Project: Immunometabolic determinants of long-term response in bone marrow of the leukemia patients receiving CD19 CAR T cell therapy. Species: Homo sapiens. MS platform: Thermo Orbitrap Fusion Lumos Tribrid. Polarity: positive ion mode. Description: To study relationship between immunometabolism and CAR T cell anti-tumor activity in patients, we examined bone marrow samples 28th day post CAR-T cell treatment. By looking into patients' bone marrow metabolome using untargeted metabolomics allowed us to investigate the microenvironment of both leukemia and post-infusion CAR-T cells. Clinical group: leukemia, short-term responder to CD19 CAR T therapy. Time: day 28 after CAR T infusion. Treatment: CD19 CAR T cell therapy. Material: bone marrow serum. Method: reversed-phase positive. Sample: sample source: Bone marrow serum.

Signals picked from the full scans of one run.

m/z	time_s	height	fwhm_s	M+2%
544.338	777	1.2e6	4	-
128.143	777	1.1e6	7	-
178.123	777	1.1e6	4	-
152.107	777	1.0e6	2	-
872.538	777	9.7e5	5	-
194.118	777	6.8e6	3	-
760.580	777	5.3e6	9	-
785.586	777	4.2e6	10	-
522.355	777	3.9e6	9	-
180.102	777	3.0e6	2	-
830.567	777	2.5e6	9	-
165.113	777	2.0e6	4	-
778.536	777	2.0e6	6	-
498.346	777	1.9e6	5	-
234.149	777	1.9e6	2	-
834.598	777	1.3e6	7	-
509.335	777	9.7e5	4	-
230.140	777	9.1e5	4	-
117.958	778	2.1e6	3	-
131.533	779	5.7e6	2	-
885.493	779	2.9e6	9	-
309.901	779	6.3e6	4	-
187.981	779	4.1e6	3	-
336.908	779	3.8e6	3	-
112.516	779	3.5e6	6	-
483.841	779	3.2e6	4	-
411.826	779	3.1e6	4	-
106.520	779	2.9e6	5	-
440.818	779	2.5e6	5	-
226.012	779	2.3e6	6	-
181.015	779	2.2e6	6	-
118.028	779	2.1e6	7	-
147.952	780	6.5e6	4	-
117.980	780	5.7e6	4	-
126.967	780	4.5e6	4	-
663.678	780	4.0e6	4	-
439.820	780	3.9e6	4	-
563.748	780	3.7e6	5	-
481.845	780	3.5e6	4	-
372.794	780	3.1e6	5	-
142.980	780	3.0e6	5	-
120.025	780	2.7e6	3	-
631.772	780	2.7e6	6	-
146.988	780	2.6e6	4	-
633.768	780	2.5e6	3	-
119.975	780	2.4e6	2	-
102.954	780	2.4e6	3	-
182.022	780	2.1e6	5	-
739.674	780	2.1e6	4	-
443.812	780	1.7e6	6	-
132.035	780	1.2e6	5	-
138.980	780	6.7e6	4	-
413.821	780	6.5e6	6	-
296.881	780	5.8e6	5	-
441.816	780	5.0e6	6	-
666.671	780	4.8e6	5	-
590.745	780	4.7e6	3	-
415.817	780	4.1e6	7	-
251.860	780	4.1e6	3	-
667.669	780	3.6e6	4	-
630.774	780	3.6e6	6	-
124.964	780	3.4e6	4	-
516.744	780	3.3e6	4	-
109.515	780	3.2e6	3	-
564.745	780	2.9e6	6	-
493.713	780	2.7e6	6	-
305.919	780	2.2e6	5	-
416.815	780	2.0e6	7	-
149.952	780	1.9e6	3	-
265.890	780	1.7e6	6	-
135.970	780	1.6e6	6	-
169.984	780	1.6e6	5	-
270.869	780	1.6e6	3	-
730.538	780	1.6e6	7	-
263.895	780	1.5e6	4	-
298.880	780	1.4e6	7	-
128.963	780	1.3e6	4	-
414.819	781	6.1e6	6	-
312.894	781	6.1e6	6	-
664.675	781	6.1e6	4	-
112.518	781	6.0e6	6	-
132.531	781	5.5e6	6	-
184.002	781	5.4e6	4	-
133.975	781	4.9e6	4	-
125.962	781	4.7e6	4	-
252.858	781	4.2e6	5	-
561.752	781	4.0e6	4	-
517.742	781	3.7e6	6	-
482.212	781	2.7e6	7	-
101.965	781	2.5e6	4	-
120.965	781	2.2e6	4	-
371.797	781	2.1e6	6	-
126.970	781	1.5e6	6	-
178.290	781	6.2e6	7	-
134.972	781	6.0e6	6	-
665.673	781	5.8e6	5	-
494.213	781	5.8e6	7	-
562.750	781	5.3e6	4	-
442.814	781	3.7e6	5	-
119.957	781	3.0e6	6	-
337.907	781	2.9e6	4	-
111.026	781	2.8e6	4	-
482.843	781	2.8e6	7	-
107.019	781	2.7e6	5	-
813.605	781	2.5e6	4	-
557.771	781	2.2e6	3	-
506.213	781	2.0e6	4	-
269.100	781	1.5e6	4	-
484.840	781	1.2e6	4	-
632.770	782	2.5e6	6	-
373.792	782	2.4e6	5	-
306.917	782	2.4e6	6	-
152.071	782	2.1e6	11	-
508.218	782	2.0e6	3	-
389.061	782	2.3e6	5	-
149.096	782	2.2e6	7	-
258.937	782	2.0e6	3	-
1034.420	782	1.3e6	3	-
851.116	782	1.3e6	7	-
833.588	782	1.2e6	11	-
494.712	783	6.8e6	7	-
482.712	783	3.3e6	7	-
420.248	783	2.9e6	8	-
497.537	783	1.8e6	4	-
886.494	783	1.7e6	4	-
337.167	783	1.2e6	9	-
118.977	783	1.1e6	3	-
151.035	784	3.7e6	5	-
403.059	784	3.5e6	6	-
423.073	784	2.6e6	6	-
423.572	784	2.4e6	4	-
704.187	784	1.6e6	6	-
299.964	784	1.5e6	2	-
514.487	784	1.1e6	4	-
327.596	784	4.5e6	7	-
402.560	784	4.0e6	5	-
680.920	784	1.6e6	9	-
389.560	784	1.5e6	3	-
422.574	784	1.5e6	6	-
124.076	784	1.1e6	4	-
144.982	785	6.5e6	9	-
328.095	785	6.0e6	7	-
329.593	785	2.8e6	4	-
123.040	785	2.8e6	6	-
388.562	785	2.5e6	3	-
124.087	785	2.5e6	11	-
401.264	785	1.8e6	9	-
409.076	785	1.7e6	5	-
379.743	785	1.7e6	4	-
720.378	785	1.5e6	7	-
138.091	785	9.0e5	7	-
178.287	785	4.7e6	2	-
329.094	785	3.8e6	7	-
402.060	785	3.1e6	6	-
700.190	785	2.6e6	7	-
420.748	785	1.8e6	8	-
396.218	785	1.7e6	6	-
395.220	785	1.3e6	8	-
274.915	786	6.5e6	4	-
276.633	786	4.1e6	6	-
348.109	786	4.1e6	6	-
318.160	786	3.9e6	10	-
419.749	786	1.9e6	8	-
403.482	786	1.8e6	5	-
718.877	786	1.7e6	5	-
277.632	786	1.7e6	8	-
400.764	786	1.4e6	8	-
423.843	786	1.3e6	3	-
497.229	786	1.3e6	6	-
167.013	786	6.8e6	6	-
339.622	786	5.3e6	5	-
307.652	786	3.2e6	7	-
273.917	786	2.3e6	3	-
393.074	786	2.2e6	4	-
356.054	786	2.1e6	7	-
618.237	786	1.8e6	4	-
628.722	786	1.8e6	6	-
683.216	786	1.5e6	5	-
422.763	786	1.4e6	7	-
464.585	786	1.3e6	6	-
311.662	786	1.2e6	3	-
315.942	786	1.2e6	3	-
410.762	787	5.3e6	7	-
314.030	787	5.2e6	8	-
369.175	787	4.8e6	6	-
667.414	787	3.5e6	7	-
368.841	787	3.3e6	8	-
319.109	787	3.1e6	5	-
398.762	787	2.6e6	6	-
339.123	787	2.3e6	5	-
280.171	787	2.2e6	8	-
543.273	787	2.1e6	6	-
299.144	787	2.1e6	12	-
658.428	787	1.6e6	6	-
350.606	787	1.5e6	7	-
139.018	787	1.4e6	3	-
422.845	787	1.4e6	3	-
143.997	787	1.3e6	5	-
300.143	787	1.0e6	8	-
600.264	788	5.9e6	10	-
178.287	788	4.9e6	3	-
543.773	788	4.8e6	5	-
240.100	788	3.3e6	8	-
355.056	788	2.3e6	10	-
146.980	788	2.3e6	6	-
393.573	788	2.1e6	5	-
553.592	788	1.7e6	6	-
423.769	788	1.6e6	5	-
594.284	788	1.3e6	7	-
679.413	788	1.3e6	6	-
485.227	788	1.2e6	2	-
408.248	788	1.2e6	7	-
502.329	788	1.2e6	8	-
112.978	788	1.1e6	5	-
627.914	788	9.0e5	3	-
670.428	788	8.9e5	6	-
580.292	788	6.4e6	6	-
667.914	788	5.9e6	7	-
554.258	788	5.5e6	8	-
499.348	788	4.4e6	10	-
277.133	788	3.8e6	8	-
315.028	788	3.4e6	8	-
655.413	788	2.9e6	6	-
627.224	788	2.7e6	6	-
289.177	788	2.5e6	7	-
318.659	788	2.4e6	7	-
316.025	788	2.2e6	8	-
916.081	788	1.8e6	8	-
288.641	788	1.6e6	6	-
318.610	788	1.6e6	6	-
681.421	788	1.5e6	7	-
646.429	788	1.4e6	5	-
140.962	788	1.3e6	7	-
572.371	788	1.1e6	7	-
181.988	788	9.9e5	3	-
566.776	788	9.7e5	3	-
772.466	789	6.1e6	7	-
317.660	789	4.3e6	8	-
526.800	789	1.8e6	5	-
362.851	789	1.8e6	7	-
308.149	789	1.2e6	10	-
507.324	789	1.2e6	6	-
286.138	789	1.2e6	6	-
111.039	789	1.0e6	5	-
780.553	789	2.7e6	12	-
800.425	789	2.3e6	6	-
730.538	789	1.8e6	14	-
1048.590	789	1.8e6	5	-
297.166	789	1.3e6	7	-
628.415	789	1.1e6	5	-
111.024	789	9.6e5	3	-
524.368	790	5.9e6	18	-
184.073	790	4.2e6	10	-
295.648	790	2.8e6	9	-
701.560	790	2.4e6	13	-
915.581	790	1.8e6	6	-
1277.900	790	1.5e6	6	-
903.580	790	1.2e6	3	-
285.639	790	1.1e6	8	-
595.266	790	1.1e6	3	-
552.593	790	1.1e6	4	-
799.927	790	9.7e5	7	-
928.585	790	9.1e5	3	-
809.588	790	6.5e6	13	-
703.575	790	5.1e6	12	-
757.557	790	4.2e6	12	-
786.598	790	3.6e6	13	-
771.966	790	3.2e6	7	-
832.584	790	2.7e6	12	-
1013.654	790	2.2e6	7	-
762.979	790	1.9e6	6	-
916.582	790	1.8e6	5	-
1020.132	790	1.7e6	7	-
804.551	790	1.6e6	9	-
522.800	790	1.6e6	7	-
592.265	790	1.3e6	6	-
200.972	790	1.1e6	7	-
535.787	790	1.0e6	5	-
459.249	791	1.5e6	7	-
110.008	791	1.2e6	3	-
650.440	791	9.9e5	8	-
354.113	791	9.7e5	3	-
178.290	792	4.8e6	2	-
509.335	792	3.5e6	13	-
702.563	792	1.5e6	5	-
591.262	792	3.1e6	7	-
525.374	792	1.5e6	12	-
729.591	792	1.5e6	11	-
546.355	792	1.3e6	7	-
534.295	793	1.8e6	10	-
732.552	793	1.2e6	2	-
182.962	793	9.9e5	9	-
223.989	793	5.3e6	20	-
195.993	793	2.7e6	25	-
154.967	793	2.0e6	25	-
510.339	793	1.2e6	8	-
165.983	794	5.2e6	31	-
119.014	794	3.1e6	9	-
520.340	794	1.5e6	15	-
178.991	794	1.4e6	20	-
130.522	795	1.1e6	6	-
540.304	796	2.3e6	7	-
167.998	796	1.7e6	24	-
537.308	796	1.4e6	6	-
150.014	797	9.6e5	19	-
178.288	797	4.1e6	6	-
290.141	797	2.5e6	7	-
1017.688	797	2.3e6	7	-
544.338	798	3.1e6	7	-
537.808	798	1.4e6	11	-
126.972	798	3.6e6	17	-
280.655	799	2.7e6	10	-
123.080	799	1.1e6	13	-
112.967	799	1.6e6	32	-
545.341	799	9.7e5	6	-
289.642	800	2.9e6	10	-
149.988	800	1.3e6	27	-
173.030	800	1.1e6	18	-
595.257	800	1.0e6	12	-
147.031	801	2.7e6	18	-
132.004	801	2.2e6	20	-
1018.691	801	1.6e6	7	-
296.147	802	4.5e6	12	-
536.307	802	1.1e6	8	-
596.264	802	1.0e6	14	-
288.641	802	5.5e6	11	-
145.035	802	3.3e6	28	-
275.633	803	1.1e6	11	-
295.643	803	9.7e5	14	-
296.648	803	1.4e6	12	-
289.143	804	1.6e6	11	-
288.137	804	1.2e6	10	-
111.984	807	2.5e6	7	-
159.969	807	1.7e6	18	-
178.290	807	1.0e6	5	-
276.897	808	1.1e6	19	-
172.977	808	4.3e6	45	-
111.984	808	3.0e6	2	-
115.964	808	3.0e6	18	-
138.995	808	1.9e6	17	-
299.913	808	1.2e6	15	-
130.966	809	2.7e6	7	-
147.971	809	1.5e6	14	-
287.889	809	1.4e6	12	-
178.287	811	9.6e5	3	-
114.964	811	9.0e5	24	-
137.987	811	6.1e6	91	-
100.510	811	3.4e6	10	-
111.968	811	2.4e6	10	-
131.974	812	1.4e6	22	-
304.892	813	1.1e6	17	-
111.984	813	2.9e6	10	-
111.968	813	2.1e6	2	-
139.982	813	1.0e6	7	-
114.971	813	1.0e6	13	-
149.956	813	9.9e5	23	-
152.995	814	1.0e6	22	-
158.003	816	2.7e6	54	-
143.040	816	1.2e6	28	-
130.008	816	1.1e6	34	-
184.961	816	8.7e5	53	-
100.510	820	2.5e6	5	-
111.984	822	2.7e6	4	-
282.910	823	6.8e6	19	-
254.916	823	8.9e5	18	-
100.510	825	1.8e6	20	-
111.968	825	1.2e6	3	-
141.959	825	5.8e6	69	-
145.035	826	1.9e6	14	-
114.971	827	1.2e6	3	-
172.956	827	1.8e6	4	-
241.884	829	4.8e6	18	-
253.908	829	1.2e6	14	8
284.911	829	1.1e6	17	-
225.912	829	1.0e6	12	-
256.892	829	1.0e6	9	-
111.968	829	9.8e5	3	-
283.911	829	9.4e5	18	-
353.833	830	2.3e6	6	-
286.882	830	1.4e6	12	-
114.971	830	1.4e6	5	-
266.938	830	1.0e6	14	-
354.841	830	9.3e5	12	51
144.982	831	9.4e5	3	-
114.971	834	1.5e6	3	-
159.965	834	1.2e6	58	-
111.968	834	1.1e6	6	-
159.962	834	9.0e5	60	-
111.984	835	2.6e6	26	-
130.966	837	5.1e6	68	-
199.988	837	3.1e6	57	-
156.966	837	2.7e6	65	-
125.986	837	1.6e6	9	-
114.971	837	1.6e6	6	-
200.972	838	1.3e6	98	-
148.977	838	1.0e6	7	-
176.972	839	2.0e6	60	-
303.884	840	1.8e6	27	-
143.040	840	1.3e6	6	-
164.994	840	1.4e6	74	-
